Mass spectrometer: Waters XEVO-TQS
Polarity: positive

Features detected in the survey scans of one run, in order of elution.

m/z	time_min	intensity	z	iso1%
779.664	8.12	6.9e6	-	-
89.112	8.12	6.4e6	-	-
576.587	8.12	5.1e6	-	-
285.261	8.12	4.1e6	-	-
534.395	8.14	1.0e7	-	-
94.684	8.14	5.5e6	-	-
586.447	8.14	5.4e6	-	-
144.765	8.14	5.1e6	-	-
146.814	8.14	4.9e6	-	-
206.242	8.14	4.4e6	-	-
533.947	8.15	1.1e7	-	-
534.651	8.15	7.3e6	-	-
576.203	8.15	5.5e6	-	-
295.250	8.15	4.7e6	-	-
534.139	8.17	1.2e7	-	-
534.203	8.17	1.2e7	-	-
534.331	8.17	1.1e7	-	-
534.587	8.17	1.1e7	-	-
534.459	8.17	1.1e7	-	-
534.075	8.17	9.8e6	-	-
534.011	8.17	9.7e6	-	-
534.523	8.17	8.3e6	-	-
147.262	8.17	5.2e6	-	-
88.984	8.17	5.2e6	-	-
779.728	8.19	6.3e6	-	-
703.927	8.19	6.0e6	-	-
586.511	8.19	5.6e6	-	-
576.267	8.19	5.4e6	-	-
779.472	8.20	7.9e6	-	-
150.785	8.20	6.1e6	-	-
779.600	8.20	5.9e6	-	-
180.883	8.22	6.8e6	-	-
267.524	8.24	7.6e6	-	-
534.267	8.25	1.0e7	-	-
206.178	8.25	7.0e6	-	-
474.212	8.25	6.4e6	-	-
179.282	8.25	6.0e6	-	-
327.010	8.25	6.0e6	-	-
316.893	8.27	6.8e6	-	-
59.395	8.30	1.5e7	-	-
